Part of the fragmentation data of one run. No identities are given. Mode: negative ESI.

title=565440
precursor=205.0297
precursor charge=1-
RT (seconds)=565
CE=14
Mass,Height
111.004,100
114.015,7
143.034,26
144.030,6
148.855,6
148.983,6
154.948,6
169.873,4
172.952,7

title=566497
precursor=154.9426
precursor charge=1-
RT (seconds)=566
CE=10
Mass,Height
136.932,100
137.933,17
138.928,42
154.941,13

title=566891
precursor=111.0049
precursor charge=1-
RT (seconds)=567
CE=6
Mass,Height
110.991,100
111.003,93

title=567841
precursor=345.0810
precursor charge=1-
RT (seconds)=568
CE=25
Mass,Height
115.048,10
117.010,9
119.012,34
229.029,11
245.088,23
253.013,19
253.031,12
258.916,11
274.874,100
275.875,13
276.867,15
286.096,13
291.092,12
292.881,18

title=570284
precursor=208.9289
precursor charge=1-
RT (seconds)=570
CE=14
Mass,Height
120.936,7
120.959,17
136.933,100
137.924,10
154.941,93
156.933,25
156.946,20
172.951,19
174.935,24
174.949,53
175.025,12
181.017,16
192.014,13
192.939,14

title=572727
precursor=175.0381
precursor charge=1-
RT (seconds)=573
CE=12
Mass,Height
101.004,23
101.999,7
119.012,17
130.970,6
134.973,9
136.933,100
137.934,9
138.909,16
138.929,63
154.942,41
155.941,10
156.939,43
159.886,13
175.039,90

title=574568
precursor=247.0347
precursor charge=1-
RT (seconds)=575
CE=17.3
Mass,Height
124.030,24
154.941,52
161.032,100
179.851,48
188.990,53
189.108,41
196.896,88
198.876,60
210.897,55
211.920,24
215.907,31
216.897,49
228.923,51
230.926,55

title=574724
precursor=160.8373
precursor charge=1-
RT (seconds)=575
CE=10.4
Mass,Height
103.000,23
116.005,15
116.924,18
118.026,4
145.011,15
160.835,100

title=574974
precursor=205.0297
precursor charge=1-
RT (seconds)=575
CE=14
Mass,Height
111.005,100
136.929,6
144.036,6
154.934,4

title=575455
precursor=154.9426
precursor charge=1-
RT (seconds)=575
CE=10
Mass,Height
136.932,100
137.931,14
138.928,24

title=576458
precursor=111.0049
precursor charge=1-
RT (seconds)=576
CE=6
Mass,Height
110.628,13
111.001,100
111.027,2

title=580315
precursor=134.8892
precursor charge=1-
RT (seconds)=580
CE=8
Mass,Height
100.919,4
134.890,100

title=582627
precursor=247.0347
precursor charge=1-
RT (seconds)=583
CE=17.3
Mass,Height
110.991,35
175.038,70
177.019,18
196.897,100
198.874,33
210.906,33
210.961,29
214.898,55
214.914,43
228.903,48
228.923,42
229.909,24
230.857,37
230.919,36

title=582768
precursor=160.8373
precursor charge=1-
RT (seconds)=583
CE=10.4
Mass,Height
118.025,16
160.835,100

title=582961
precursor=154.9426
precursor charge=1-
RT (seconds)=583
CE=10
Mass,Height
136.932,100
137.933,13
138.929,26
154.941,8

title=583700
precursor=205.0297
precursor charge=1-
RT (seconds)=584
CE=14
Mass,Height
111.005,100
112.008,19
119.006,5
119.047,5
143.030,17
144.033,9
145.006,5
154.942,22
172.954,7
175.001,6

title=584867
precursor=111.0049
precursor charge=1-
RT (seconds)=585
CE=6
Mass,Height
111.003,100

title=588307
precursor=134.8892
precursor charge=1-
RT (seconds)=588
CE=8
Mass,Height
100.923,28
134.890,100

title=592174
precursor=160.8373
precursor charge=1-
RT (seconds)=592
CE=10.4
Mass,Height
160.837,100

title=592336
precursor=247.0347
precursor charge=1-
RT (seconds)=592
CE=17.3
Mass,Height
175.036,39
196.899,71
198.895,31
199.893,40
200.909,22
204.030,19
213.951,15
214.889,23
214.909,40
216.900,65
218.924,16
228.925,100
229.914,20
230.919,47

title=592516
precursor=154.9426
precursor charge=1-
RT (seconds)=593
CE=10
Mass,Height
136.932,100
137.933,21
138.928,34
154.943,14

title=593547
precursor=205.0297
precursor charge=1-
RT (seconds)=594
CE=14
Mass,Height
101.013,7
111.005,100
112.007,37
143.032,18
154.941,20
162.037,7
170.877,4
175.041,6

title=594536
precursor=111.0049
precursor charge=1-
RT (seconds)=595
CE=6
Mass,Height
111.006,100

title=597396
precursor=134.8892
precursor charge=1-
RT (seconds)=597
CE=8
Mass,Height
100.919,10
134.890,100

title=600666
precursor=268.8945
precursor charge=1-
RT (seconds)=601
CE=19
Mass,Height
112.008,19
132.983,20
149.094,12
154.060,20
196.877,14
214.907,100
215.906,18
216.900,23
224.923,37
232.920,87
233.918,17
234.913,55
239.912,28
252.955,21

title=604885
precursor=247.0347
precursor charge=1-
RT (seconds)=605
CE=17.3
Mass,Height
119.006,30
176.018,12
198.894,100
200.894,27
210.895,38
210.964,37
214.909,60
216.869,26
216.889,24
218.894,23
228.916,69
230.893,10
230.940,13
231.920,11

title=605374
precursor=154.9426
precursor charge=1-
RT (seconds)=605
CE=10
Mass,Height
136.933,100
137.931,19
138.929,22
154.941,9

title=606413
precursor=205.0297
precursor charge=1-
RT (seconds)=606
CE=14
Mass,Height
111.004,100
112.009,7
136.935,8
145.036,4
154.945,6
160.981,5
172.950,5

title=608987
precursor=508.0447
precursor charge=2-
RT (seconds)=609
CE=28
Mass,Height
118.025,9
407.080,9
420.064,27
420.533,12
420.564,27
421.077,8
490.786,8
493.206,20
812.139,7
840.036,16
840.131,100
841.034,9
841.141,72
842.141,23

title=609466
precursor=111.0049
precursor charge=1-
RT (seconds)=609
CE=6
Mass,Height
111.005,100

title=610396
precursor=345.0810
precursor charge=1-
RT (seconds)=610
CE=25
Mass,Height
119.013,39
120.015,9
121.022,7
211.068,7
253.033,10
263.096,8
274.844,10
274.873,100
275.871,10
292.885,36
293.873,8
294.888,8
330.902,10
345.083,22

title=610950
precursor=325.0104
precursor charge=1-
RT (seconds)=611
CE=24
Mass,Height
118.023,24
175.037,45
178.049,29
183.007,83
184.014,23
234.999,29
238.021,22
238.045,100
239.043,47
253.014,90
254.009,29
255.012,26
265.990,21
305.021,28

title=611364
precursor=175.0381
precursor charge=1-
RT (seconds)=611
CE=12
Mass,Height
101.001,26
102.982,7
119.012,18
134.971,16
136.908,8
136.933,100
137.933,22
138.929,84
154.942,33
155.940,7
156.939,20
157.931,7
159.887,12
175.036,70

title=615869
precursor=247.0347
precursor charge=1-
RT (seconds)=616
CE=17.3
Mass,Height
111.002,100
127.046,31
138.925,38
175.037,52
176.038,47
196.900,26
198.881,21
200.906,54
203.051,34
216.910,25
228.902,78
228.928,36
228.954,15
230.897,50

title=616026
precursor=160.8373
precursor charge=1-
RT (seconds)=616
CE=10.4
Mass,Height
118.006,16
118.028,41
145.891,8
160.836,100

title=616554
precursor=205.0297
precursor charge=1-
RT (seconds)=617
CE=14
Mass,Height
111.005,100
112.008,14
120.015,4
122.935,5
130.985,5
143.029,14
162.016,5
173.005,5

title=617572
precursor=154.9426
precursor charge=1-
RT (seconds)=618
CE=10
Mass,Height
136.933,100
137.933,28
138.927,45
139.887,7
139.927,5
154.944,17

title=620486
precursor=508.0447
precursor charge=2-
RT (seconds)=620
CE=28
Mass,Height
118.017,7
134.018,8
146.022,9
197.038,7
420.061,26
420.568,13
421.042,11
796.141,8
811.128,9
813.146,9
840.003,9
840.131,100
841.138,75
842.141,27

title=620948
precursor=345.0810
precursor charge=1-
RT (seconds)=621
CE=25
Mass,Height
113.983,16
119.013,100
162.015,17
186.986,15
211.058,15
237.034,16
245.088,15
248.915,13
248.963,15
253.001,21
253.033,18
271.995,14
303.111,15
345.080,56

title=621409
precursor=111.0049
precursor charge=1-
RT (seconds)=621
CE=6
Mass,Height
111.005,100

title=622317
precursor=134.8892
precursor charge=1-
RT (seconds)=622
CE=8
Mass,Height
100.922,10
120.894,3
134.889,100

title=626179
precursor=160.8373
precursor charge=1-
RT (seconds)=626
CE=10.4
Mass,Height
116.981,18
117.024,12
160.838,100

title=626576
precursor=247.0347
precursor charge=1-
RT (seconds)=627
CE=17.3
Mass,Height
112.002,40
113.088,12
130.950,22
134.051,23
171.100,26
175.037,87
176.033,40
192.960,100

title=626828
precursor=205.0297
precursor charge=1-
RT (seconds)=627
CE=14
Mass,Height
111.004,100
111.998,11
112.009,11
112.984,5
119.010,8
132.996,7
133.029,6
140.906,7
143.030,15

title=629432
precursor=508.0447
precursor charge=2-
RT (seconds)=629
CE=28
Mass,Height
118.028,12
392.531,8
407.073,10
408.546,8
419.563,11
420.066,27
420.562,11
796.148,10
811.120,11
839.130,11
840.010,8
840.134,100
841.134,71
842.141,19

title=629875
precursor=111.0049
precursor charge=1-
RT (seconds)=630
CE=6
Mass,Height
111.005,100

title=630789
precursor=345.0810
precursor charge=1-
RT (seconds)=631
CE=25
Mass,Height
119.010,64
151.892,32
194.056,17
210.957,15
212.106,22
218.976,13
237.027,13
237.038,14
248.953,12
253.022,41
255.031,15
255.049,23
303.104,15
345.081,100

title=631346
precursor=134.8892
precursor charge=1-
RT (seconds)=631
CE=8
Mass,Height
102.133,8
109.029,3
121.025,7
134.890,100

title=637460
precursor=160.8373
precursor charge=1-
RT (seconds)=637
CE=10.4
Mass,Height
118.008,20
118.027,16
145.884,6
160.838,100

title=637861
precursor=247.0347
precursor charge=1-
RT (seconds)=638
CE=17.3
Mass,Height
108.018,30
109.029,57
111.000,31
143.046,69
144.994,72
161.019,66
162.833,94
168.862,41
175.028,56
178.841,41
230.040,100

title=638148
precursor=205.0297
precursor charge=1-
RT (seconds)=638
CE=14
Mass,Height
111.004,100
112.007,9
112.985,7
118.991,4
143.031,4

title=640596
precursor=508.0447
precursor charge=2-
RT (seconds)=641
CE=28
Mass,Height
355.068,8
405.570,7
406.573,9
407.572,7
420.025,9
420.067,29
420.565,19
421.067,10
811.133,9
812.142,7
839.117,7
840.131,100
841.134,45
842.139,17

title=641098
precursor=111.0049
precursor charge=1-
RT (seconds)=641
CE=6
Mass,Height
111.002,100

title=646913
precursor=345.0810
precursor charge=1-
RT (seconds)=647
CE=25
Mass,Height
107.014,22
118.027,54
119.002,54
119.014,100
119.997,31
120.011,24
122.061,21
135.152,22
237.038,20
243.017,25
245.092,25
246.087,27
303.060,19
345.080,79

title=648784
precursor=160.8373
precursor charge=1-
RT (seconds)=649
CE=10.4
Mass,Height
109.962,11
118.035,5
118.980,28
143.881,16
160.838,100

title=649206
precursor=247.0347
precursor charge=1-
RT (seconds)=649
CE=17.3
Mass,Height
111.005,46
147.952,71
175.049,88
178.019,59
179.831,37
186.998,70
192.949,90
193.961,100
210.963,47
220.028,31

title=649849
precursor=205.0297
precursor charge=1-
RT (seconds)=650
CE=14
Mass,Height
111.004,100
112.008,5
118.017,7
143.026,9
166.864,5
168.856,5

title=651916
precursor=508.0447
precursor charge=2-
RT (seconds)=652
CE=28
Mass,Height
405.558,7
419.569,7
419.984,6
420.068,62
420.549,20
420.569,12
421.068,7
796.146,7
797.143,7
839.135,7
840.134,100
841.017,8
841.134,53
842.137,19

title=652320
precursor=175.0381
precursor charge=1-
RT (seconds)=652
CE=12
Mass,Height
100.983,5
101.002,8
102.006,7
102.983,6
119.011,34
130.961,7
134.969,15
136.929,12
137.933,7
138.924,7
154.945,16
156.940,6
160.888,7
175.037,100

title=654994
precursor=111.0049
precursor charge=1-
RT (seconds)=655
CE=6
Mass,Height
110.994,100
111.005,58

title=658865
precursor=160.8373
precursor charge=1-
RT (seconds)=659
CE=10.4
Mass,Height
118.025,53
119.029,17
160.838,100

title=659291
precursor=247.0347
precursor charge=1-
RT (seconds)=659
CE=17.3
Mass,Height
112.982,48
115.051,54
119.000,100
129.993,28
132.969,17
175.035,81
175.076,27
180.951,41
192.954,68
192.973,12
195.049,11
201.815,46
205.914,7
210.964,42

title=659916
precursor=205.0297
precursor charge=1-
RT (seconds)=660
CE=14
Mass,Height
108.051,5
111.004,100
112.009,5
116.998,8
143.024,5
143.034,8
145.002,5
166.864,5
175.040,5
176.989,5

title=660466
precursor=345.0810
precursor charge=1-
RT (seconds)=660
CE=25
Mass,Height
118.995,21
119.013,95
120.004,11
129.099,14
145.052,17
237.035,19
238.929,12
248.968,14
253.006,20
253.023,16
255.037,13
303.097,11
329.018,27
345.079,100

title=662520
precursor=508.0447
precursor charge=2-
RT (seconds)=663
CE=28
Mass,Height
184.279,10
407.075,7
419.564,8
420.034,9
420.068,26
420.568,19
796.147,8
840.134,100
841.003,7
841.057,19
841.139,60
842.046,7
842.112,11
842.139,16

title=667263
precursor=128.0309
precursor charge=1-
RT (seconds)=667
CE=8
Mass,Height
128.005,21
128.031,100

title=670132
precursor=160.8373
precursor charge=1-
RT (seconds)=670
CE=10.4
Mass,Height
121.039,33
160.838,100

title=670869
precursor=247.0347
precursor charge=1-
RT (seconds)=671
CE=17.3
Mass,Height
104.992,58
119.014,74
156.016,67
175.037,84
175.050,18
176.036,100
207.042,23
212.141,29

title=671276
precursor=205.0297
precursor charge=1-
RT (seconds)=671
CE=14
Mass,Height
111.005,100
111.987,9
112.008,22
116.945,6
125.867,5
140.992,6
143.026,5
143.037,5
163.081,9
173.009,6

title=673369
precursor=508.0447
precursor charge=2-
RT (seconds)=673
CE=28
Mass,Height
357.001,7
407.573,6
420.063,24
420.562,8
421.075,5
429.079,4
811.140,6
812.144,7
839.130,8
840.027,8
840.133,100
840.214,4
841.135,48
842.137,21

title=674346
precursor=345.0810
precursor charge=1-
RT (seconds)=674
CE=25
Mass,Height
116.983,23
118.025,21
119.013,86
120.013,14
138.011,19
155.105,14
245.093,24
253.016,17
253.034,14
254.024,36
274.876,15
291.076,13
303.109,16
345.078,100

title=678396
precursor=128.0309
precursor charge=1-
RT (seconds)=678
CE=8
Mass,Height
128.029,100

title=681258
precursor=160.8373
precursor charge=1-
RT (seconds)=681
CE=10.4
Mass,Height
118.025,26
119.030,12
160.837,100

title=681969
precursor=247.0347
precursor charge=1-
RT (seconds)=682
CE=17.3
Mass,Height
119.003,73
132.993,100
151.023,53
154.945,75
154.962,76
175.040,54
176.005,80
176.031,57
180.976,19
194.942,50
204.012,50
228.928,37
231.019,58

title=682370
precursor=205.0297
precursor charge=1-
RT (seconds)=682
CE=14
Mass,Height
110.987,15
111.005,100
112.008,14
130.978,4
134.019,10
143.031,15
146.034,6
177.049,4

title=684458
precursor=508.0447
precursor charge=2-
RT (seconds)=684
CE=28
Mass,Height
134.018,8
161.161,6
370.069,8
420.061,24
420.568,16
459.078,7
812.140,8
839.129,10
839.974,7
840.013,12
840.134,100
841.139,96
842.131,15
843.143,7

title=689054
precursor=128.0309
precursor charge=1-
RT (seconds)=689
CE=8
Mass,Height
128.005,21
128.033,100

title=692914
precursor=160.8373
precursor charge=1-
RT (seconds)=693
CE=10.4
Mass,Height
118.024,13
121.020,12
143.884,5
160.837,100

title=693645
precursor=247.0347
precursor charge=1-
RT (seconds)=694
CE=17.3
Mass,Height
101.003,58
101.027,8
107.093,28
148.043,47
156.941,16
175.035,45
176.036,18
183.989,100
189.013,81
206.971,24
210.954,95
228.986,37
229.039,44

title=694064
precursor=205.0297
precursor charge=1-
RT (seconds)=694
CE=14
Mass,Height
111.005,100
112.006,7
130.893,4

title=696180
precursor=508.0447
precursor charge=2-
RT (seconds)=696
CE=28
Mass,Height
134.019,12
392.076,6
406.068,16
407.075,6
407.578,7
420.002,8
420.065,39
420.542,8
420.566,16
811.132,10
812.129,11
840.133,100
841.139,66
842.140,16

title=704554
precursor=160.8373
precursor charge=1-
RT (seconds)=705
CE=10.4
Mass,Height
118.210,5
160.838,100

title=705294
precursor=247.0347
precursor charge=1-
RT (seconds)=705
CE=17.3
Mass,Height
125.853,15
134.041,34
136.933,51
157.023,40
166.856,40
175.022,100
175.036,52
189.789,23
192.960,37
230.920,49
231.040,29

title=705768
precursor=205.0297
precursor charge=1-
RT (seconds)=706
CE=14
Mass,Height
111.005,100
111.984,4
112.012,6
112.985,7
119.006,7
134.984,5
162.046,5

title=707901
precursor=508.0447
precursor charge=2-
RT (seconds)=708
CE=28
Mass,Height
118.026,13
202.600,6
407.076,7
420.042,13
420.069,24
420.565,14
421.070,6
811.123,6
839.125,6
840.013,8
840.134,100
841.032,8
841.139,49
842.137,14

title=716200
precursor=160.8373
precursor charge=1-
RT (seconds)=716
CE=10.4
Mass,Height
144.894,7
160.838,100

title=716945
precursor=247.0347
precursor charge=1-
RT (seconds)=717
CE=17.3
Mass,Height
116.998,52
127.866,25
133.021,30
143.028,27
149.091,48
160.857,80
175.035,56
193.047,84
211.969,100

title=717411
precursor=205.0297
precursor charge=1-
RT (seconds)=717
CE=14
Mass,Height
111.004,100
112.009,18
117.013,13
136.933,5
143.026,10
170.865,12

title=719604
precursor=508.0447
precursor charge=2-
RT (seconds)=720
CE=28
Mass,Height
118.024,7
269.973,8
406.066,8
419.561,10
419.976,9
420.059,24
420.569,19
421.055,11
811.103,7
840.029,15
840.136,100
841.014,8
841.137,51
842.142,20

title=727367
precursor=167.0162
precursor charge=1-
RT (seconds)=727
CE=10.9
Mass,Height
107.025,18
124.010,100
124.033,8
124.928,7
125.021,41
134.859,11
167.013,95

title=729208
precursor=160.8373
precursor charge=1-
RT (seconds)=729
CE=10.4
Mass,Height
131.045,11
160.838,100

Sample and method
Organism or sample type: Homo sapiens
Instrument: Agilent 6550 QTOF
Study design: Case-control metabolomics of follicular fluid from women undergoing IVF, comparing women with unexplained infertility to controls whose male partners had abnormal semen parameters. Samples were analysed by HILIC and reversed-phase LC-MS/MS in positive and negative modes.
Sample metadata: method: HILIC negative mode; material: follicular fluid; sample source: Follicular fluid; fertility status: Control
Data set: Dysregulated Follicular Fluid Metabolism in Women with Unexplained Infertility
